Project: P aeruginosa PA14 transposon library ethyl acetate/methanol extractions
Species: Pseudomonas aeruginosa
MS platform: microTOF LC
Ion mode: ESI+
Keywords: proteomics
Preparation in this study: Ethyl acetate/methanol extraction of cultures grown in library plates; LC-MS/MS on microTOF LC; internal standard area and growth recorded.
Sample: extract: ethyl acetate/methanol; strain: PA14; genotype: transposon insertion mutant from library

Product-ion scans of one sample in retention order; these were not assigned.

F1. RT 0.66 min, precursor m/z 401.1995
302.1342	999
303.1335	136
205.0927	131
148.0576	117
155.0819	117
229.1559	100
194.0895	98
230.1702	94
284.1475	81
231.1736	79
334.0772	79
191.0820	77
201.1002	73
129.0708	71
198.1151	69
159.0687	67
70.0653	65
204.0625	63
120.0798	60
261.1039	60
310.1602	60
169.1294	58
273.0619	58
156.0902	56
193.0785	56
260.1058	56
116.0697	54
127.0943	52
130.0503	52
173.0938	52
256.1328	52
243.1916	50
187.0739	48
320.0833	48
141.0652	46
214.1267	44

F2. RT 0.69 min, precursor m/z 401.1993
302.1347	999
155.0804	368
205.0806	211
303.1341	146
127.0815	134
159.0748	113
114.0936	100
131.0116	92
217.1220	86
169.1263	84
359.1483	77
195.1122	75
197.1295	73
264.1099	73
256.1101	71
294.1405	71
254.1472	69
278.0668	69
227.0934	67
331.2059	67
383.8888	67
147.0588	65
167.0737	65
72.0814	63
141.0990	63
243.0625	63
260.0545	61
174.0092	59
194.0541	59
86.0913	56
147.1129	56
173.0939	56
140.0712	54
355.4013	54
213.0742	50
236.1169	50

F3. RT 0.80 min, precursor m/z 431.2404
217.1157	999
70.0601	265
187.1437	220
203.1047	220
157.0874	194
223.0701	153
86.0949	145
159.0853	145
127.0513	127
129.0710	127
200.0580	123
235.0897	119
184.1503	116
146.0558	112
204.0901	112
336.1313	112
416.1229	112
245.1142	108
288.0940	108
185.0931	104
283.0958	97
84.0397	93
298.0784	93
312.0832	93
415.1353	93
197.0939	86
318.1593	86
142.0748	82
169.1335	82
189.0786	78
215.1404	78
244.1471	78
251.0777	75

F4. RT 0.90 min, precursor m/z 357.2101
244.1296	999
147.0746	250
227.1048	134
86.0935	86
130.0504	84
229.1536	80
116.0698	71
149.0708	63
69.9650	61
245.1193	54
319.1036	52
107.0502	51
82.0647	50
70.0664	48
72.0760	47
180.0664	45
129.0999	44
200.1030	42
148.0732	41
203.0169	41
296.1227	41
211.1804	39
182.0629	36
198.1243	36
216.0620	36
185.1682	35
308.1768	35
99.0541	31
167.1169	31
114.0528	29
243.0229	28
247.1341	28
248.1171	28

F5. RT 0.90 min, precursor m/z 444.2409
230.1141	999
215.1392	658
244.1321	322
70.0602	195
212.1017	172
213.0883	172
185.0885	161
140.0717	138
165.0632	135
143.1203	107
184.1070	104
202.1171	104
172.0891	99
258.1156	96
245.1304	93
229.1562	90
149.0755	85
201.1232	82
214.1549	76
333.1694	76
161.0992	73
136.0759	71
408.2419	71
409.0279	71
227.1152	68
316.1954	68
232.1280	65
197.1248	62
374.1971	62
181.1009	59
186.1798	59
216.1441	59
141.0764	56
305.1519	56
133.0625	54
329.1907	54

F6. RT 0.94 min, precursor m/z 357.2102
244.1301	999
147.0744	738
130.0531	295
227.1015	210
266.0331	124
240.1301	120
183.1454	108
185.1565	104
86.0913	99
245.1306	92
199.1034	88
130.1086	86
194.1252	83
237.1269	81
141.1142	72
250.0990	72
167.0799	70
247.1341	70
229.1466	68
129.0999	65
299.1137	65
101.0625	63
190.0878	63
195.1123	61
227.0191	61
70.0664	59
148.0810	59
247.0439	59
305.1074	59
125.9830	56
295.1096	56
84.0462	54
308.0873	54
120.0869	50
222.1285	50
236.1366	50

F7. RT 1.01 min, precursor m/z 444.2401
230.1138	999
215.1361	290
147.0742	236
231.1197	167
184.1113	156
140.0699	150
244.1270	136
213.0951	99
214.1104	89
130.0553	83
304.1615	83
85.0476	81
120.0659	79
245.1139	71
112.0400	69
82.0473	67
212.1149	67
275.1620	67
316.1725	65
165.1040	61
297.0445	61
211.1062	59
216.1050	59
119.0900	57
86.0912	55
186.1657	55
194.9964	55
217.1159	55
218.1281	55
291.1418	55
163.0547	53
185.0945	53
201.1230	53
173.1274	47
209.0828	47
325.1437	47

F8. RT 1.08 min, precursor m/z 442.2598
230.1123	999
213.0983	318
133.0557	278
183.1464	222
147.0775	174
227.0973	172
215.1355	149
229.1499	119
244.1283	103
211.1581	98
303.0288	88
327.1930	88
185.1636	86
231.1090	83
197.1207	81
86.0937	78
209.1094	78
326.1989	78
158.0074	73
212.0949	73
298.1223	73
247.0639	71
118.0698	68
217.0563	68
152.0318	66
173.1275	66
431.0777	66
120.0799	61
214.1363	61
394.0715	61
200.1391	58
204.0262	55
219.0706	55
246.0730	55
137.0849	53
217.1502	53

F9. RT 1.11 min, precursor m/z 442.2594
230.1141	999
70.0591	409
213.0892	390
244.1253	350
229.1496	161
147.0668	144
173.1361	133
331.1484	130
183.1451	127
327.1011	127
212.1057	104
327.2130	104
86.0945	102
98.0607	102
202.1190	96
272.1363	96
130.0578	93
138.0794	90
125.0691	87
155.1205	87
169.1254	87
200.1393	85
234.0844	85
226.1271	82
197.1254	79
317.1485	76
193.0966	73
163.9270	71
231.1190	71
424.1189	71
115.0900	68
375.2093	68
312.0497	65
157.0955	56
227.0962	56
380.1021	56

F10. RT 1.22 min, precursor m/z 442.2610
230.1157	999
213.0883	298
244.1260	142
211.1427	122
215.1355	101
185.1675	94
86.0946	91
133.0551	90
147.0744	83
169.1335	81
70.0626	79
231.1126	78
245.1125	70
173.1301	64
184.1131	60
212.1449	59
326.2138	51
191.0470	49
306.1569	49
196.1107	48
372.6821	48
136.0793	47
157.1673	47
134.0496	46
221.0564	46
87.0997	44
229.1562	44
272.0519	43
211.9592	42
330.2093	42
197.1565	40
336.0611	40
439.1083	39
116.0698	38
423.6985	38
183.1396	36

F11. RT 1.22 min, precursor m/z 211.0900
211.0900	999
168.0679	782
196.0628	434
197.0709	237
183.0908	227
182.0785	220
169.0755	167
179.0737	164
98.0417	127
181.1010	104
155.0727	100
185.0770	90
182.1662	84

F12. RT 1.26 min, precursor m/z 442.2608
230.1125	999
185.1671	201
213.0916	177
244.1314	146
212.0966	110
229.1521	69
201.1234	67
231.1209	63
245.1244	57
70.0669	48
147.0770	48
183.1515	48
211.1575	43
72.0815	42
186.1627	42
203.0989	42
381.1716	40
169.1291	39
136.0794	38
156.0746	38
227.1923	38
339.0125	35
86.0986	34
158.0717	33
133.0591	32
233.0713	32
188.0669	31
227.0674	31
241.1191	31
125.0691	29
366.0917	29
137.0776	27
168.0991	27
184.0985	27
197.1299	27
375.0982	27

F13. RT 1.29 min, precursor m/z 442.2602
230.1133	999
213.0822	336
185.1663	254
231.1191	153
147.0756	145
70.0650	128
244.1292	117
133.0551	80
169.1335	76
188.0720	68
214.0941	56
173.1359	49
72.0814	45
211.1422	42
148.0733	40
146.0558	39
215.1355	39
227.1066	39
329.1734	38
136.0718	37
229.1646	37
134.0643	33
427.1431	31
86.0972	30
186.0060	30
212.1542	30
213.1580	30
362.1020	30
239.0842	28
267.1435	28
309.1175	28
183.1547	27
199.1304	27
184.1330	26
311.1043	26
243.8982	23

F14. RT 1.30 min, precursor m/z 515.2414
302.1358	999
186.1289	490
205.0831	245
86.0558	127
155.0807	124
70.0610	109
130.0432	109
244.1371	106
370.1270	106
262.1662	103
169.0937	100
230.1608	100
270.1314	100
384.1138	100
229.1502	97
412.1924	97
243.1223	94
439.7497	88
213.0836	85
167.0263	79
233.1100	79
273.0411	79
292.1218	79
427.0772	79
141.1143	73
171.1455	73
409.1698	73
274.1376	64
183.1051	61
214.1176	61
230.0931	61
489.5524	61
462.2318	58
303.1354	54
188.0677	48

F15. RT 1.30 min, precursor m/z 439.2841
230.1109	999
211.1434	199
185.1662	144
213.0977	116
86.0948	112
188.0694	94
244.1389	94
296.0788	94
229.1562	78
326.2020	78
378.0665	72
118.0837	70
136.0718	68
183.1538	68
237.1171	68
169.1335	66
197.1247	66
284.1478	66
166.0556	64
227.1056	64
302.1419	64
70.0636	58
215.1449	58
245.1241	58
146.0599	56
98.0606	54
133.0551	54
207.1153	54
361.9080	52
165.1451	50
196.0036	50
231.1192	50
293.1249	50
202.1188	46
251.1686	46
323.2159	46

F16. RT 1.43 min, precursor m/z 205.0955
146.0579	999
143.0729	652
118.0659	340
142.0622	317
132.0849	224
144.0761	224
130.0617	184
117.0538	163
170.0602	156
116.0589	121
80.0105	100
115.0498	93
145.0803	93
138.0267	79
155.0567	75
160.0782	75
188.0717	75
159.0856	72
147.0705	70
105.0743	58
179.0565	56
91.0578	47
119.0622	44
171.0620	44

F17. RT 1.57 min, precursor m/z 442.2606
230.1146	999
244.1301	381
233.0686	203
213.0908	134
173.1232	109
185.1614	106
231.1077	98
130.0504	76
86.0938	68
147.0767	65
70.0634	49
299.0145	48
155.0648	45
116.0698	43
318.7394	43
133.0551	41
215.1198	41
290.1098	40
203.0987	39
314.1473	37
327.8968	36
366.4329	34
165.0960	32
333.1695	32
244.9246	31
308.1657	31
310.1494	31
152.8582	28
169.1335	28
174.1270	28
357.2184	28
183.1138	27
185.0856	27

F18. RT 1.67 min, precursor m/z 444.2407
244.1284	999
147.0767	447
173.1272	228
230.1090	205
213.0874	134
227.1090	124
233.0690	94
185.1637	87
329.1677	83
245.1304	76
201.1233	75
130.0577	73
312.1170	56
241.0595	52
330.0356	51
215.1427	50
198.1205	48
331.0902	48
377.0386	48
242.1097	45
231.0998	43
132.1010	40
116.0729	37
216.0902	37
226.0502	36
186.0842	34
246.0931	34
234.0710	33
70.0704	32
166.0639	32
175.1378	32
360.0672	32
128.0291	31
247.1342	31
263.0442	31
274.9932	31

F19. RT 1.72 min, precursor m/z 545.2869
215.1402	999
230.1093	541
331.1584	291
316.1891	211
252.0988	161
119.0832	146
203.1032	146
213.0993	127
195.0677	125
202.1187	120
268.1236	109
386.4659	109
532.7023	107
434.4191	99
263.0647	96
375.4558	96
409.0665	96
231.1195	94
276.0722	94
216.1348	91
222.1284	86
214.1176	83
299.1797	83
316.1046	83
298.1773	81
195.1300	78
171.0704	75
186.0841	75
269.1265	75
185.1202	73
249.1522	73
292.1289	73
339.1529	73
199.1078	70
200.1120	70
443.1109	62

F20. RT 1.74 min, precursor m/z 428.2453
244.1314	999
147.0722	274
227.1053	240
245.1350	142
157.1319	115
233.0709	102
228.1056	79
217.1157	68
86.0926	64
124.0729	63
70.0589	60
185.1202	59
148.0809	53
202.0643	50
314.1718	49
84.0455	48
101.0724	46
158.1356	46
199.1124	44
235.1189	42
130.0542	41
293.1902	41
295.1033	40
338.0621	40
226.1267	38
71.0676	35
213.0091	35
309.1622	35
229.1175	34
230.1607	33
363.1700	33
187.1464	31
296.1774	31
215.1354	30
246.1430	30
194.0452	29

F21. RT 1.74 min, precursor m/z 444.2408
244.1286	999
230.1129	312
227.1016	258
173.1288	249
147.0737	205
70.0627	174
169.1346	124
116.0698	122
101.0670	118
170.1296	93
197.1210	93
214.1269	90
245.1360	86
218.0905	79
292.0889	77
231.1089	68
341.1749	68
148.0766	63
185.1672	63
146.0326	61
228.1061	61
276.0722	61
246.1342	59
84.0455	56
425.1877	56
120.0869	54
215.1261	54
185.0942	52
130.0483	50
249.1522	48
140.0788	47
178.1366	47
128.1240	45
313.0973	45
162.0876	39
407.1864	39

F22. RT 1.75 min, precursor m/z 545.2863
215.1396	999
230.1131	976
119.0809	256
195.0782	168
213.0843	165
202.1161	131
181.0941	125
316.1891	114
231.1200	103
272.1498	101
185.0965	100
269.1265	100
216.1409	86
331.1566	85
246.1171	83
252.0954	81
268.1236	78
169.0588	74
212.1032	74
199.1077	68
287.1375	65
171.1121	61
140.0637	60
296.1299	58
167.1118	54
303.1730	54
244.1119	53
298.1812	53
155.1282	51
238.1192	51
208.0703	50
101.0689	49
124.0516	49
189.0960	49
197.1206	49
183.8908	47

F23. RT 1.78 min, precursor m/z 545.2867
215.1377	999
230.1146	723
316.1864	310
119.0818	187
331.1629	180
317.1886	165
213.0872	131
199.1078	117
287.1262	117
314.1350	99
195.0801	92
303.1732	87
185.0857	83
354.1170	82
70.0626	70
74.0592	68
202.1134	67
153.0976	64
212.0981	64
253.0794	64
231.1186	62
409.2128	58
299.1689	56
298.1820	55
313.0975	54
169.1270	52
101.0639	50
268.1433	50
392.1507	50
216.1348	49
332.1337	48
365.1895	48
370.7528	46
258.1054	45
299.0917	44
296.1337	43

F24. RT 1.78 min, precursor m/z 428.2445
244.1294	999
147.0740	308
217.1222	215
227.0984	206
159.0991	138
70.0664	132
218.1148	123
148.0794	120
238.0997	114
311.2056	108
157.1306	105
248.1186	105
86.0913	96
211.0236	96
270.0791	96
312.0945	96
211.1434	93
199.0650	87
281.1259	84
84.0806	81
180.0817	81
181.0947	81
199.1865	81
201.0871	81
318.1708	81
355.1613	81
130.0505	78
185.1290	78
121.0739	75
169.1336	75
194.1253	75
102.0582	72
190.0615	72
195.1034	72
228.0961	72
324.1334	72

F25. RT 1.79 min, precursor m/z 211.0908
168.0690	999
196.0652	617
183.0906	554
169.0699	503
184.0972	220
182.0716	169
198.0795	169
127.0872	153
144.0675	149
110.0653	145
102.9681	126
178.0583	126
138.1243	114
116.0012	98
154.0742	98
107.0534	94
166.0639	90
194.1164	86
179.0567	83
197.0697	83
114.0869	79

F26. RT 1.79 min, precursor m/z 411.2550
244.1295	999
213.1206	774
147.0743	427
116.0698	277
227.1025	225
143.1151	196
171.1503	131
214.1226	109
245.1100	99
72.0777	91
173.0773	71
322.1397	67
340.3045	67
165.0633	65
364.2035	65
203.1078	63
237.1368	63
86.0913	61
134.0717	61
148.0500	61
130.0432	59
140.1015	59
177.0579	59
280.0369	57
371.2685	57
170.0549	53
188.1070	53
348.0737	53
157.0635	51
187.1030	51
155.0966	49
251.0398	49
356.6886	47
117.0815	45
199.1125	44
383.2150	44

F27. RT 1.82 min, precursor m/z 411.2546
244.1293	999
213.1234	446
147.0765	355
143.1188	155
227.1000	123
70.0612	105
130.0481	87
245.1189	63
116.0682	59
171.1492	50
198.1291	50
86.0949	47
168.1898	42
242.8341	40
146.0943	39
161.0910	37
154.1137	36
180.0474	36
101.0689	35
152.0396	35
251.1080	35
278.1519	35
72.0781	34
406.8007	34
188.0719	31
84.0396	30
115.0899	30
123.0526	30
153.0947	30
214.1189	29
408.2290	29
105.0548	28
182.0865	28
165.0550	28
195.0588	27
306.1882	27

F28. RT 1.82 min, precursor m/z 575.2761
428.2118	999
217.1305	712
331.1605	613
245.1278	411
195.1112	344
216.0973	298
226.1207	278
198.1311	210
429.2124	167
234.1068	160
187.1059	142
313.1538	129
185.1203	122
215.1355	120
246.1330	118
228.1056	115
244.1277	113
218.1355	99
357.0858	97
147.0821	95
277.1111	95
434.1535	95
470.2280	95
211.1341	90
225.1024	90
465.1690	90
288.0398	86
235.1092	84
332.1709	84
167.1086	81
227.1191	81
300.0293	81
230.1076	77
258.1132	77
442.2393	77
136.0718	75

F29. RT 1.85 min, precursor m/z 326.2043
213.1232	999
190.0275	289
70.0629	180
172.0445	175
146.0232	164
214.1231	100
98.0607	89
100.0208	85
222.1191	68
64.0141	62
156.0825	62
185.1704	62
215.1355	62
275.0144	59
141.0992	57
110.0683	55
145.0331	53
86.0962	52
191.0411	45
95.0730	43
168.0246	43
184.1503	43
197.1208	43
237.0976	43
211.0416	39
229.1563	39
193.0345	36
214.9954	36
277.1962	36
183.1483	34
301.1260	32

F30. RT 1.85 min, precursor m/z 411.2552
213.1238	999
171.1485	148
244.1264	135
214.1247	84
116.0691	63
70.0632	45
234.1174	37
233.1003	36
147.0733	35
179.0823	32
397.1017	32
298.1115	31
155.0728	29
255.0555	29
313.1089	29
329.1794	29
198.0616	28
229.1515	28
280.0796	28
212.0972	27
365.1262	27
203.1032	27
209.1107	27
359.1849	27
72.0748	26
129.1000	26
197.1297	26
364.1306	26
217.0940	25
138.1318	24
172.1527	24
297.1657	24
227.1057	23
305.1409	23
219.0141	22
286.1715	22
